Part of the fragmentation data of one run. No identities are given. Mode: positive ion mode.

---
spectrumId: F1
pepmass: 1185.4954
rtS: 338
mz_values: [119.088, 159.120, 245.136, 257.131, 316.215, 443.261, 585.283, 706.326, 825.352, 885.392, 886.388, 887.372, 945.412, 947.398, 1005.425, 1006.434, 1065.450, 1066.456, 1125.455, 1181.519, 1182.533, 1185.492]
intensity_values: [191, 135, 147, 139, 116, 199, 187, 120, 131, 223, 215, 120, 378, 191, 195, 175, 199, 171, 207, 131, 211, 1000]

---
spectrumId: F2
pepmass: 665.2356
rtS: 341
mz_values: [107.087, 121.064, 127.110, 197.009, 215.140, 269.146, 337.103, 338.111, 338.304, 351.121, 351.299, 352.122, 365.128, 393.219, 402.156, 410.270, 500.205, 539.806, 595.119, 603.564, 606.406, 654.375]
intensity_values: [74, 104, 85, 89, 89, 78, 1000, 159, 81, 930, 89, 252, 78, 85, 93, 85, 89, 96, 78, 96, 93, 78]

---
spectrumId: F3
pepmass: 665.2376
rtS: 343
mz_values: [109.063, 111.118, 129.065, 132.105, 157.105, 201.048, 227.119, 227.179, 272.222, 337.105, 338.109, 351.119, 352.125, 353.129, 357.200, 365.137, 409.308, 454.722, 475.769, 529.247, 615.823, 663.329]
intensity_values: [75, 72, 72, 87, 66, 66, 66, 66, 81, 718, 384, 1000, 309, 108, 72, 87, 69, 72, 75, 81, 78, 114]

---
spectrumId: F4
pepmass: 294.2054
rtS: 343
mz_values: [101.067, 112.035, 119.053, 154.102, 163.151, 195.079, 205.159, 220.183, 229.992, 241.210, 275.199, 277.215, 294.204]
intensity_values: [38, 44, 38, 42, 40, 49, 38, 42, 47, 49, 67, 74, 1000]

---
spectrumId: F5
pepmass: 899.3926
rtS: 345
mz_values: [91.054, 92.061, 105.068, 131.088, 145.109, 183.114, 193.099, 207.118, 259.145, 277.189, 338.102, 456.118, 507.210, 539.249, 599.284, 603.310, 659.305, 759.376, 819.390, 850.351, 897.431, 899.388]
intensity_values: [77, 89, 101, 135, 77, 141, 160, 101, 89, 101, 110, 80, 77, 107, 107, 86, 114, 89, 114, 123, 120, 1000]

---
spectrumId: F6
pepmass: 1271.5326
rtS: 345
mz_values: [123.081, 145.069, 161.098, 205.099, 239.158, 257.158, 337.200, 529.300, 649.330, 971.437, 1031.439, 1032.455, 1091.456, 1092.457, 1151.490, 1152.470, 1211.501, 1212.509, 1213.518, 1267.571, 1268.582, 1271.528]
intensity_values: [98, 88, 85, 114, 85, 95, 95, 95, 91, 136, 164, 117, 158, 173, 101, 199, 199, 155, 136, 252, 104, 1000]

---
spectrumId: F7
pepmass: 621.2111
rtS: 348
mz_values: [137.134, 191.104, 191.123, 193.121, 219.148, 223.148, 249.161, 259.120, 269.127, 337.105, 338.104, 338.208, 359.145, 365.133, 369.181, 404.160, 409.224, 486.931, 524.228, 551.365, 602.251, 619.349]
intensity_values: [66, 56, 56, 58, 72, 56, 58, 53, 53, 1000, 188, 53, 56, 85, 72, 64, 56, 56, 56, 58, 58, 61]

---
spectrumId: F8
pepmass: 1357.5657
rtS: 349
mz_values: [99.043, 195.116, 258.138, 615.334, 878.380, 938.426, 998.430, 1059.481, 1117.483, 1118.491, 1177.494, 1177.512, 1178.504, 1237.524, 1238.529, 1297.543, 1298.549, 1299.490, 1299.557, 1353.607, 1354.611, 1357.560]
intensity_values: [70, 76, 70, 129, 81, 73, 81, 87, 70, 84, 73, 79, 104, 152, 107, 188, 160, 79, 110, 96, 87, 1000]

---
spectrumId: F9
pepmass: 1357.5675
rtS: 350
mz_values: [121.103, 179.086, 213.126, 220.120, 315.191, 555.318, 948.855, 997.436, 998.435, 1058.443, 1117.492, 1177.498, 1178.493, 1237.533, 1238.527, 1239.513, 1240.536, 1297.545, 1298.564, 1300.554, 1353.600, 1357.558]
intensity_values: [89, 79, 82, 112, 109, 118, 89, 105, 86, 95, 135, 122, 141, 250, 243, 95, 82, 293, 191, 82, 164, 1000]

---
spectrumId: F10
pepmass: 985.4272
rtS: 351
mz_values: [91.054, 119.086, 121.099, 128.065, 129.069, 131.090, 157.099, 162.098, 171.118, 181.103, 183.079, 275.178, 303.208, 363.232, 505.250, 625.297, 685.323, 686.318, 745.343, 980.455, 981.450, 985.423]
intensity_values: [107, 95, 99, 115, 95, 122, 103, 103, 118, 118, 103, 111, 118, 145, 126, 191, 118, 122, 134, 137, 153, 1000]

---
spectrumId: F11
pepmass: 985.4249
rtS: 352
mz_values: [105.070, 143.088, 173.122, 219.115, 223.139, 231.058, 233.090, 323.140, 335.209, 363.237, 385.228, 393.033, 397.195, 528.008, 565.290, 581.299, 609.340, 685.307, 805.365, 981.478, 983.400, 985.422]
intensity_values: [115, 171, 98, 150, 103, 115, 103, 103, 98, 235, 103, 120, 98, 107, 162, 98, 115, 150, 124, 107, 103, 1000]

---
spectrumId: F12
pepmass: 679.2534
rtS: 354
mz_values: [137.097, 154.982, 175.150, 191.010, 236.983, 292.168, 317.173, 318.179, 335.186, 336.186, 337.104, 337.201, 338.109, 338.258, 352.223, 353.201, 365.136, 366.141, 487.304, 509.232, 589.742, 677.338]
intensity_values: [21, 20, 22, 20, 21, 24, 46, 30, 25, 20, 1000, 46, 267, 27, 20, 40, 938, 152, 21, 22, 22, 63]

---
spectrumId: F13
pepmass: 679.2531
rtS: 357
mz_values: [335.215, 337.104, 338.109, 339.112, 365.135, 366.138, 367.143]
intensity_values: [21, 1000, 195, 38, 562, 164, 48]

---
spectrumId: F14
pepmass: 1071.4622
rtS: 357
mz_values: [109.071, 109.100, 143.084, 145.102, 163.107, 225.172, 239.149, 247.144, 251.176, 292.984, 311.206, 389.255, 531.273, 570.321, 592.309, 771.366, 832.380, 868.795, 891.400, 951.417, 1011.435, 1071.459]
intensity_values: [92, 119, 158, 92, 108, 104, 96, 104, 100, 96, 135, 142, 142, 108, 131, 150, 96, 100, 135, 123, 127, 1000]

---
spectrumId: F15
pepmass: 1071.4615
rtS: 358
mz_values: [105.070, 119.085, 142.077, 209.129, 389.246, 449.275, 591.288, 652.336, 771.356, 831.368, 832.383, 891.398, 892.411, 951.418, 952.425, 991.462, 1011.456, 1067.507, 1068.493, 1068.533, 1069.513, 1071.459]
intensity_values: [86, 57, 53, 78, 94, 70, 55, 70, 145, 74, 61, 61, 90, 57, 74, 53, 53, 117, 59, 92, 84, 1000]

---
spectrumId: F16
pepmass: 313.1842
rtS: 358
mz_values: [89.039, 91.054, 105.034, 108.081, 129.059, 135.050, 143.105, 149.060, 149.125, 150.063, 151.113, 158.063, 159.108, 161.096, 167.111, 177.049, 202.112, 209.108, 210.110, 229.104, 279.239, 296.284]
intensity_values: [76, 69, 265, 65, 79, 127, 72, 1000, 86, 131, 76, 69, 72, 120, 72, 72, 76, 69, 69, 72, 144, 69]

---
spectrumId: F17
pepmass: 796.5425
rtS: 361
mz_values: [119.090, 135.076, 148.090, 149.094, 156.095, 177.129, 184.073, 189.077, 199.032, 214.114, 235.138, 243.166, 323.190, 365.132, 484.215, 602.466, 638.311, 646.404, 707.340, 779.517, 794.336, 796.541]
intensity_values: [60, 47, 51, 47, 47, 51, 47, 51, 51, 51, 58, 47, 58, 47, 53, 56, 51, 49, 49, 162, 49, 1000]

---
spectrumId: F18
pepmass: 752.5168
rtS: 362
mz_values: [127.076, 163.078, 229.110, 233.190, 247.160, 254.148, 305.239, 319.089, 365.136, 403.716, 456.309, 471.153, 471.330, 514.247, 544.256, 544.789, 631.298, 664.561, 711.942, 735.491, 736.492, 752.514]
intensity_values: [57, 54, 52, 122, 52, 52, 52, 63, 122, 59, 52, 52, 52, 54, 57, 61, 52, 57, 67, 156, 59, 1000]

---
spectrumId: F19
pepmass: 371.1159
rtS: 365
mz_values: [105.035, 106.037, 150.990, 163.075, 164.078, 188.994, 190.033, 190.998, 194.974, 221.154, 251.028, 253.016, 263.004, 293.037, 301.064, 309.096, 310.096, 311.060, 313.057, 368.143, 369.120, 371.113]
intensity_values: [698, 80, 57, 1000, 143, 92, 59, 65, 68, 63, 61, 67, 70, 98, 59, 113, 59, 65, 74, 86, 82, 802]

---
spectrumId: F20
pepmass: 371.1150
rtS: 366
mz_values: [105.034, 162.978, 162.998, 163.075, 164.080, 188.999, 206.966, 221.180, 235.012, 236.017, 239.161, 243.039, 283.267, 309.104, 310.106, 311.093, 353.269, 357.042, 368.148, 369.130, 369.232, 371.114]
intensity_values: [709, 54, 73, 787, 100, 59, 70, 54, 54, 57, 54, 59, 65, 81, 67, 59, 100, 57, 100, 124, 65, 1000]

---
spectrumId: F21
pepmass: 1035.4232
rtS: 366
mz_values: [105.035, 163.074, 215.019, 287.203, 351.132, 369.139, 387.148, 405.161, 406.169, 423.170, 571.234, 573.238, 691.279, 693.277, 693.763, 694.280, 695.272, 697.253, 699.280, 711.287, 712.290, 1035.426]
intensity_values: [73, 153, 82, 68, 202, 134, 347, 481, 73, 117, 181, 82, 87, 1000, 92, 561, 174, 73, 70, 207, 70, 134]

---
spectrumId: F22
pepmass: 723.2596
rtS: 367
mz_values: [163.076, 381.110, 382.113, 383.109, 383.240, 384.111]
intensity_values: [30, 1000, 222, 122, 22, 30]

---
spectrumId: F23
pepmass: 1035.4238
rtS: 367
mz_values: [105.035, 163.075, 291.015, 351.129, 352.133, 365.140, 369.140, 387.150, 405.165, 406.165, 408.154, 423.170, 571.234, 589.250, 691.284, 693.277, 694.280, 695.279, 696.265, 697.267, 711.291, 1035.429]
intensity_values: [154, 167, 62, 196, 99, 95, 176, 207, 204, 99, 70, 112, 74, 94, 104, 1000, 395, 161, 77, 79, 192, 222]

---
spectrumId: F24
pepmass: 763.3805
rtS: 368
mz_values: [105.034, 106.032, 146.981, 163.076, 215.021, 221.056, 321.146, 365.135, 366.135, 417.083, 419.076, 421.233, 422.235, 423.237, 424.244, 435.085, 437.090, 438.083, 439.081, 759.239, 760.224, 761.217]
intensity_values: [42, 32, 62, 45, 50, 42, 69, 140, 54, 33, 37, 1000, 200, 54, 32, 168, 64, 38, 37, 41, 35, 48]

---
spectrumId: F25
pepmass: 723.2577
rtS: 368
mz_values: [381.110, 382.114, 383.108]
intensity_values: [1000, 287, 101]

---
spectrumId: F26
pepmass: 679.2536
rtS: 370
mz_values: [149.136, 161.150, 267.170, 337.106, 338.109, 365.136, 366.139, 367.142, 368.144, 639.100, 677.423]
intensity_values: [29, 23, 22, 490, 55, 1000, 309, 70, 20, 20, 25]

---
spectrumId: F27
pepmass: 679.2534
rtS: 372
mz_values: [109.104, 147.126, 159.118, 192.053, 195.093, 241.199, 249.139, 285.101, 287.132, 318.251, 319.197, 320.198, 337.104, 337.208, 338.106, 339.101, 365.136, 366.141, 367.147, 519.327, 579.101, 677.502]
intensity_values: [24, 26, 41, 22, 27, 25, 26, 25, 29, 25, 28, 35, 291, 37, 72, 26, 1000, 174, 26, 25, 29, 26]

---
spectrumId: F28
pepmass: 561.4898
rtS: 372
mz_values: [95.083, 109.100, 113.978, 121.100, 131.088, 145.100, 189.119, 193.082, 219.215, 248.142, 275.142, 320.255, 337.109, 365.142, 377.139, 436.341, 500.983, 519.005, 519.513, 543.482, 559.342, 561.486]
intensity_values: [97, 67, 74, 74, 81, 104, 84, 70, 67, 81, 81, 77, 81, 114, 87, 77, 81, 91, 74, 91, 70, 1000]

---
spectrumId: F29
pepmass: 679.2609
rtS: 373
mz_values: [130.057, 166.097, 308.289, 319.194, 337.104, 338.109, 361.232, 364.034, 365.136, 366.139, 367.137, 423.365, 485.248, 670.407]
intensity_values: [20, 20, 25, 23, 286, 146, 20, 21, 1000, 192, 51, 23, 20, 23]

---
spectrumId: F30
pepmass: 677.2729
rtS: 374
mz_values: [124.080, 129.070, 164.080, 185.129, 227.131, 298.262, 301.143, 337.106, 337.205, 338.110, 365.135, 366.139, 399.179, 411.177, 416.483, 444.364, 459.270, 485.227, 549.793, 658.440, 674.500, 675.768]
intensity_values: [50, 50, 48, 54, 48, 46, 52, 598, 66, 116, 1000, 261, 68, 48, 54, 46, 48, 60, 58, 70, 81, 56]

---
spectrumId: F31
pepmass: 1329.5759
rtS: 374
mz_values: [151.113, 183.125, 245.132, 249.172, 399.177, 449.273, 467.288, 647.355, 909.434, 969.447, 970.441, 1089.481, 1090.485, 1149.500, 1150.501, 1210.539, 1269.561, 1270.543, 1271.542, 1325.613, 1326.631, 1329.573]
intensity_values: [117, 105, 190, 142, 243, 105, 121, 138, 235, 138, 121, 121, 121, 182, 138, 158, 202, 109, 170, 121, 154, 1000]

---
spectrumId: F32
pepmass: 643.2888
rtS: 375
mz_values: [113.061, 119.086, 145.059, 159.113, 161.098, 177.134, 185.091, 203.054, 259.177, 276.869, 309.204, 315.109, 319.235, 320.262, 343.222, 365.137, 366.139, 399.183, 408.307, 461.356, 491.223, 639.477]
intensity_values: [78, 85, 71, 71, 92, 81, 99, 71, 78, 71, 71, 78, 71, 74, 71, 1000, 420, 78, 81, 85, 88, 85]

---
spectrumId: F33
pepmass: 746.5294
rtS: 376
mz_values: [131.052, 131.106, 169.054, 185.097, 193.055, 227.201, 228.205, 233.163, 268.149, 276.198, 299.062, 301.139, 332.800, 333.265, 418.136, 419.222, 434.259, 467.074, 488.833, 729.499, 730.504, 746.525]
intensity_values: [88, 81, 75, 95, 78, 481, 95, 81, 88, 92, 81, 95, 75, 81, 75, 75, 81, 75, 85, 149, 112, 1000]

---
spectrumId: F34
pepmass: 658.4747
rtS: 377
mz_values: [201.945, 207.006, 217.055, 227.201, 228.204, 235.064, 253.072, 271.082, 365.132, 379.078, 380.102, 381.088, 381.124, 383.205, 398.111, 399.111, 416.123, 641.446, 642.454, 643.453, 656.483, 658.472]
intensity_values: [91, 119, 210, 658, 248, 241, 94, 151, 91, 94, 125, 135, 125, 110, 436, 103, 201, 354, 160, 85, 147, 1000]

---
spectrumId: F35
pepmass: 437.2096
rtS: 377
mz_values: [186.008, 195.010, 195.133, 204.980, 217.051, 235.069, 253.076, 261.043, 263.050, 271.084, 272.099, 279.058, 279.107, 297.063, 301.140, 307.138, 316.148, 331.981, 353.125, 409.180, 421.787, 437.208]
intensity_values: [86, 152, 58, 71, 133, 84, 133, 82, 69, 84, 69, 99, 58, 202, 109, 318, 73, 71, 75, 84, 60, 1000]

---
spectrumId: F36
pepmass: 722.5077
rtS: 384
mz_values: [107.052, 121.062, 133.081, 166.120, 177.109, 183.100, 189.114, 195.118, 227.911, 247.200, 257.133, 297.202, 342.268, 365.139, 368.146, 379.152, 380.160, 560.407, 681.391, 705.474, 706.476, 722.502]
intensity_values: [72, 69, 66, 69, 91, 69, 86, 69, 75, 75, 69, 72, 72, 146, 72, 257, 180, 80, 86, 279, 122, 1000]

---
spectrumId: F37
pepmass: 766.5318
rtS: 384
mz_values: [107.087, 109.063, 115.088, 117.070, 173.102, 205.097, 231.061, 233.130, 247.208, 303.116, 331.192, 353.153, 381.161, 385.288, 393.309, 427.371, 619.345, 634.085, 723.329, 749.503, 762.436, 766.532]
intensity_values: [91, 87, 80, 99, 84, 91, 87, 84, 175, 91, 95, 80, 80, 221, 95, 80, 80, 95, 80, 129, 84, 1000]

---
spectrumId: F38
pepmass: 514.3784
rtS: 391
mz_values: [113.132, 133.086, 177.117, 179.143, 251.089, 265.168, 280.204, 303.182, 321.259, 342.761, 431.330, 497.837, 498.358, 505.865, 506.366, 506.861, 508.339, 508.845, 510.826, 512.319, 512.411, 514.376]
intensity_values: [57, 189, 99, 59, 57, 64, 59, 57, 57, 116, 141, 61, 80, 316, 146, 64, 165, 104, 64, 179, 106, 1000]

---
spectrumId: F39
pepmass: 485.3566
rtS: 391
mz_values: [102.067, 127.146, 133.086, 177.115, 250.189, 383.159, 384.238, 392.746, 407.338, 408.338, 465.383, 466.383, 475.338, 476.844, 477.842, 479.317, 479.819, 482.405, 483.364, 483.411, 483.850, 485.350]
intensity_values: [67, 85, 291, 131, 67, 79, 87, 154, 1000, 164, 112, 81, 98, 281, 87, 175, 139, 385, 64, 324, 187, 557]

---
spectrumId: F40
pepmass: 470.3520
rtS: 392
mz_values: [124.084, 133.088, 234.066, 247.085, 259.081, 318.205, 362.225, 362.726, 373.215, 402.215, 453.815, 454.355, 461.838, 462.337, 462.842, 463.339, 464.317, 464.818, 468.003, 468.302, 468.387, 470.351]
intensity_values: [88, 88, 85, 92, 92, 88, 146, 92, 259, 99, 102, 112, 1000, 476, 122, 133, 282, 299, 112, 173, 156, 517]

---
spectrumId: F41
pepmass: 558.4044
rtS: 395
mz_values: [99.045, 124.082, 133.086, 163.077, 171.098, 177.117, 243.163, 323.233, 337.100, 372.170, 375.193, 399.362, 475.351, 513.296, 519.332, 549.889, 550.389, 550.894, 552.368, 552.862, 556.436, 558.401]
intensity_values: [49, 54, 175, 82, 49, 100, 49, 47, 61, 49, 59, 82, 65, 54, 51, 257, 138, 52, 47, 61, 89, 1000]

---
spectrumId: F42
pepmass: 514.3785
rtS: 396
mz_values: [133.087, 177.112, 289.161, 315.295, 333.189, 406.242, 414.761, 415.255, 417.747, 461.836, 495.389, 496.396, 505.862, 506.367, 506.870, 507.371, 508.340, 508.843, 509.344, 511.408, 512.418, 514.376]
intensity_values: [93, 47, 50, 48, 40, 72, 99, 47, 85, 49, 54, 75, 497, 161, 52, 47, 195, 114, 79, 48, 149, 1000]

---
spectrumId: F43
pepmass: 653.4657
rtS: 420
mz_values: [133.086, 150.112, 171.012, 177.114, 234.148, 245.057, 261.111, 262.146, 293.208, 302.148, 313.248, 325.198, 337.106, 338.107, 339.115, 361.234, 365.131, 375.200, 489.237, 539.704, 570.359, 653.462]
intensity_values: [167, 40, 49, 75, 43, 38, 38, 51, 43, 41, 38, 38, 1000, 148, 49, 40, 51, 40, 40, 46, 40, 857]

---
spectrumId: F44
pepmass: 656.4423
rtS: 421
mz_values: [133.086, 199.121, 221.142, 260.215, 311.253, 323.236, 337.101, 338.088, 338.116, 340.226, 342.378, 367.280, 377.328, 427.301, 438.237, 492.325, 630.948, 653.459, 653.960, 654.398, 654.468, 656.441]
intensity_values: [194, 116, 194, 103, 134, 103, 108, 103, 185, 108, 112, 112, 108, 108, 103, 112, 108, 1000, 573, 151, 384, 595]

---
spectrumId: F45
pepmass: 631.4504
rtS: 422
mz_values: [101.057, 133.087, 155.098, 177.116, 189.017, 190.124, 261.110, 262.118, 337.103, 409.124, 410.131, 507.197, 508.200, 523.301, 622.932, 623.439, 623.949, 624.438, 625.911, 628.497, 629.236, 631.448]
intensity_values: [45, 113, 41, 57, 47, 48, 212, 78, 87, 173, 84, 95, 89, 42, 53, 77, 47, 45, 47, 53, 1000, 742]

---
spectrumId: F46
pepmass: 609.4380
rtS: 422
mz_values: [113.135, 124.079, 133.087, 159.118, 163.076, 163.143, 177.111, 221.117, 221.136, 252.163, 333.188, 337.109, 375.195, 395.366, 396.366, 397.250, 448.384, 530.455, 598.923, 600.921, 601.424, 609.437]
intensity_values: [50, 87, 146, 66, 92, 47, 47, 52, 82, 52, 68, 64, 78, 383, 184, 47, 56, 45, 45, 94, 104, 1000]

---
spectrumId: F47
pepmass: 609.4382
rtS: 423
mz_values: [105.072, 133.086, 161.138, 162.065, 163.076, 221.116, 221.142, 239.133, 311.204, 314.284, 343.233, 395.366, 396.372, 411.363, 429.376, 458.060, 581.798, 600.920, 601.425, 603.389, 607.429, 609.436]
intensity_values: [78, 234, 65, 65, 251, 97, 135, 70, 70, 65, 65, 636, 202, 137, 127, 67, 67, 154, 127, 78, 84, 1000]

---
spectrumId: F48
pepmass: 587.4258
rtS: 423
mz_values: [97.103, 102.068, 133.086, 146.093, 175.105, 177.110, 243.153, 311.257, 337.108, 469.314, 471.333, 491.282, 507.313, 543.758, 567.333, 578.911, 579.415, 579.917, 581.382, 581.883, 584.871, 587.423]
intensity_values: [52, 39, 106, 35, 29, 73, 29, 45, 45, 30, 30, 33, 32, 30, 33, 154, 72, 54, 73, 57, 35, 1000]

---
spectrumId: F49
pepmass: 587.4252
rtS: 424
mz_values: [102.069, 124.080, 153.091, 177.115, 195.127, 233.221, 262.137, 267.144, 333.181, 396.787, 411.358, 440.801, 441.281, 465.743, 540.725, 557.406, 558.503, 578.902, 579.413, 579.913, 581.391, 587.424]
intensity_values: [47, 43, 42, 62, 53, 45, 45, 45, 58, 51, 62, 56, 45, 43, 43, 82, 49, 203, 226, 109, 58, 1000]

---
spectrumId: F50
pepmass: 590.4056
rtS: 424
mz_values: [133.085, 177.111, 301.140, 311.250, 337.103, 365.137, 393.211, 403.101, 411.368, 412.367, 425.175, 469.356, 494.290, 578.908, 579.420, 580.420, 581.385, 581.883, 587.421, 587.923, 588.423, 590.401]
intensity_values: [114, 134, 140, 114, 217, 117, 104, 90, 117, 114, 90, 124, 90, 261, 177, 160, 160, 124, 555, 1000, 351, 619]

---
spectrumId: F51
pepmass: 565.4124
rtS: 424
mz_values: [102.070, 133.088, 287.203, 289.168, 311.253, 333.197, 343.222, 375.184, 417.238, 450.779, 461.265, 487.360, 556.899, 557.400, 557.899, 558.388, 559.378, 559.882, 560.365, 563.393, 563.872, 565.411]
intensity_values: [32, 62, 29, 63, 26, 32, 26, 29, 27, 25, 37, 130, 217, 113, 54, 46, 62, 53, 35, 34, 25, 1000]

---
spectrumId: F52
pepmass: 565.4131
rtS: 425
mz_values: [102.069, 133.085, 166.092, 169.096, 177.112, 333.197, 393.672, 458.798, 459.291, 482.412, 483.405, 487.359, 546.845, 556.904, 557.398, 557.896, 558.424, 559.372, 559.883, 560.379, 562.310, 565.411]
intensity_values: [65, 59, 36, 37, 98, 42, 34, 40, 36, 38, 54, 68, 37, 262, 172, 63, 34, 103, 69, 36, 37, 1000]

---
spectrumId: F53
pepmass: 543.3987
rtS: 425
mz_values: [102.069, 133.086, 177.114, 221.139, 285.279, 289.159, 354.219, 428.243, 446.824, 457.317, 509.999, 523.822, 526.364, 534.884, 535.386, 535.884, 536.385, 537.357, 537.872, 538.364, 541.463, 543.397]
intensity_values: [65, 62, 33, 36, 30, 29, 28, 38, 27, 25, 39, 25, 31, 302, 228, 111, 34, 116, 63, 32, 33, 1000]

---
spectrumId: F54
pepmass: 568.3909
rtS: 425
mz_values: [102.031, 102.069, 121.068, 133.086, 243.153, 254.141, 297.229, 330.743, 333.188, 360.239, 450.783, 462.783, 487.358, 540.004, 540.490, 556.895, 557.903, 559.371, 565.413, 565.911, 566.414, 568.389]
intensity_values: [86, 74, 80, 169, 83, 83, 86, 83, 119, 80, 77, 92, 107, 77, 77, 463, 228, 142, 863, 549, 205, 1000]

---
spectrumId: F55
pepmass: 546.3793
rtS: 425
mz_values: [133.084, 166.092, 177.110, 232.129, 265.168, 285.281, 333.190, 337.112, 377.213, 378.221, 526.367, 534.886, 535.382, 535.887, 536.404, 537.361, 537.863, 538.362, 543.397, 543.898, 544.398, 546.377]
intensity_values: [157, 69, 105, 80, 54, 64, 107, 93, 61, 57, 67, 393, 265, 149, 80, 420, 165, 62, 622, 1000, 300, 963]

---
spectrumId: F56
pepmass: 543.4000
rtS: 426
mz_values: [102.067, 133.086, 144.079, 166.092, 177.110, 221.139, 252.170, 273.173, 274.186, 329.301, 331.217, 377.224, 383.739, 428.263, 499.373, 534.884, 535.388, 535.889, 537.363, 537.860, 538.372, 543.397]
intensity_values: [32, 59, 37, 20, 45, 29, 23, 21, 22, 31, 24, 27, 23, 37, 21, 358, 184, 78, 125, 64, 27, 1000]

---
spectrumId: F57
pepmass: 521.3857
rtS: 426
mz_values: [102.067, 133.085, 177.111, 208.143, 296.195, 327.762, 331.168, 334.192, 349.772, 401.052, 414.763, 415.271, 504.362, 505.356, 512.872, 513.371, 513.872, 514.371, 514.875, 515.352, 515.853, 521.385]
intensity_values: [46, 188, 39, 32, 44, 46, 32, 36, 55, 32, 68, 47, 64, 38, 681, 475, 164, 40, 39, 292, 108, 1000]

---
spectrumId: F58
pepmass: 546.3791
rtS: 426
mz_values: [102.067, 133.086, 144.074, 177.112, 267.157, 317.709, 337.107, 338.109, 421.243, 513.859, 526.371, 527.702, 534.884, 535.390, 535.883, 537.358, 537.863, 538.376, 543.397, 543.898, 544.397, 546.375]
intensity_values: [104, 319, 93, 147, 111, 190, 194, 108, 93, 97, 161, 97, 355, 477, 219, 247, 151, 136, 1000, 764, 470, 760]

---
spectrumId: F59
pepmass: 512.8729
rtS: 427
mz_values: [133.085, 179.108, 199.123, 213.199, 221.138, 252.164, 275.188, 305.746, 318.201, 328.765, 329.304, 329.338, 406.253, 414.751, 415.303, 417.230, 472.331, 498.045, 504.368, 505.363, 509.796, 512.871]
intensity_values: [222, 77, 80, 102, 114, 83, 74, 145, 80, 139, 99, 83, 133, 213, 93, 96, 83, 93, 130, 83, 89, 1000]

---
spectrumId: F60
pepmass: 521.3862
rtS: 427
mz_values: [95.049, 124.080, 133.086, 199.123, 221.140, 232.127, 308.226, 317.698, 320.184, 329.304, 371.786, 375.219, 377.214, 414.763, 505.363, 512.872, 513.372, 513.880, 514.379, 515.349, 515.847, 521.385]
intensity_values: [20, 18, 46, 26, 59, 21, 22, 18, 33, 22, 24, 19, 27, 68, 22, 469, 356, 38, 24, 213, 73, 1000]

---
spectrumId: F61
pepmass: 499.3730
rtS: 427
mz_values: [133.086, 177.112, 221.139, 285.280, 289.169, 295.695, 320.184, 333.188, 384.245, 392.749, 395.231, 415.814, 429.279, 485.397, 490.858, 491.360, 491.859, 492.358, 493.334, 493.839, 494.336, 499.372]
intensity_values: [111, 77, 45, 41, 41, 49, 41, 73, 42, 89, 52, 44, 41, 39, 1000, 563, 75, 54, 398, 128, 43, 908]

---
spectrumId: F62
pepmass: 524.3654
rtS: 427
mz_values: [102.073, 133.086, 219.127, 283.178, 287.173, 395.204, 395.362, 428.321, 512.867, 513.373, 513.872, 514.376, 515.349, 515.852, 516.350, 520.359, 520.470, 520.996, 521.385, 521.884, 522.384, 524.365]
intensity_values: [117, 220, 103, 93, 93, 93, 137, 141, 347, 563, 223, 179, 979, 285, 223, 100, 96, 100, 1000, 594, 282, 944]

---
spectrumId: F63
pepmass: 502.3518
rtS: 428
mz_values: [117.091, 133.086, 177.115, 221.139, 243.154, 285.279, 296.192, 384.233, 395.226, 395.732, 490.859, 491.359, 491.861, 492.361, 493.336, 493.839, 494.341, 499.371, 499.420, 499.873, 500.375, 502.350]
intensity_values: [83, 157, 98, 151, 100, 135, 127, 112, 130, 99, 959, 563, 301, 102, 913, 483, 112, 1000, 98, 944, 342, 951]

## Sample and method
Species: Homo sapiens
Acquired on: maXis
Preparation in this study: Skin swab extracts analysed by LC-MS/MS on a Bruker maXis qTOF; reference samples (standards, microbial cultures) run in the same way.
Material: skin swab
Data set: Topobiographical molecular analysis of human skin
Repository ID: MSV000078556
